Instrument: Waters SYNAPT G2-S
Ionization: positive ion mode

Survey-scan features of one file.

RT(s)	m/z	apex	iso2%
83	605.452	1.4e3	-
83	402.901	1.4e3	-
83	636.770	1.3e3	-
83	282.204	1.2e3	-
83	414.894	1.2e3	-
83	319.225	1.2e3	-
84	223.095	1.3e3	-
84	480.298	1.3e3	-
84	421.229	1.2e3	-
84	685.433	1.2e3	-
87	351.896	1.9e3	-
87	632.798	1.6e3	-
87	436.871	1.5e3	-
87	270.978	1.4e3	-
87	514.811	1.3e3	-
87	658.814	1.3e3	-
87	284.295	1.3e3	-
87	178.132	1.2e3	-
87	336.911	1.2e3	-
87	630.789	1.2e3	-
88	560.871	1.4e3	-
88	459.274	1.4e3	-
88	265.023	1.3e3	-
88	500.800	1.3e3	-
88	568.823	1.2e3	-
88	237.147	1.1e3	-
89	168.958	1.5e3	-
89	367.110	1.3e3	-
89	231.048	1.3e3	-
90	193.122	1.9e3	-
90	221.153	1.4e3	-
90	213.147	1.2e3	-
90	292.914	1.2e3	-
91	368.850	1.4e3	-
91	300.947	1.4e3	-
91	402.837	1.3e3	-
91	183.912	1.2e3	-
92	456.316	1.1e3	-
93	272.944	1.9e3	-
93	539.401	1.9e3	-
93	359.240	1.5e3	-
93	420.826	1.4e3	-
93	183.097	1.3e3	-
93	411.398	1.2e3	-
94	404.850	2.0e3	-
94	196.921	1.5e3	-
94	349.308	1.4e3	-
94	420.859	1.3e3	-
94	516.805	1.3e3	-
94	331.846	1.3e3	-
94	195.088	1.2e3	-
96	328.892	3.3e3	-
96	478.814	2.0e3	-
96	388.901	1.7e3	-
96	229.894	1.6e3	-
96	239.010	1.6e3	-
96	217.069	1.5e3	-
96	563.463	1.5e3	-
96	421.338	1.2e3	-
97	360.888	2.3e3	-
97	684.812	1.1e3	-
98	327.225	1.4e3	-
98	237.079	1.2e3	-
99	362.867	1.6e3	-
100	334.846	1.7e3	-
100	233.931	1.5e3	-
100	506.817	1.5e3	-
100	240.927	1.5e3	-
100	247.929	1.2e3	-
100	337.182	1.2e3	-
100	297.240	1.1e3	-
101	692.618	1.5e3	-
101	144.997	1.5e3	-
101	311.188	1.4e3	-
101	471.288	1.3e3	-
101	525.288	1.3e3	-
101	458.859	1.0e3	-
102	328.888	2.0e3	-
102	130.033	1.5e3	-
102	620.804	1.4e3	-
102	325.233	1.2e3	-
103	620.799	1.8e3	-
103	328.898	1.6e3	-
106	448.825	2.1e3	-
106	172.953	1.4e3	-
106	219.028	1.4e3	-
106	282.204	1.3e3	-
107	308.910	1.9e3	-
107	358.855	1.7e3	-
107	432.812	1.4e3	-
107	231.909	1.3e3	-
107	349.308	1.2e3	-
108	378.858	1.4e3	-
108	361.328	1.3e3	-
108	685.433	1.3e3	-
108	149.071	1.1e3	-
108	427.245	1.1e3	-
109	312.890	1.6e3	-
109	378.840	1.5e3	-
110	397.171	1.8e3	-
110	300.947	1.5e3	-
110	250.965	1.4e3	-
110	286.917	1.2e3	-
110	440.869	1.1e3	-
111	284.295	1.3e3	-
111	237.147	1.2e3	-
111	636.771	1.2e3	-
112	265.024	1.6e3	-
112	577.482	1.3e3	-
112	261.021	1.2e3	-
112	237.079	1.2e3	-
113	251.163	1.3e3	-
113	584.802	1.3e3	-
115	200.201	1.2e3	-
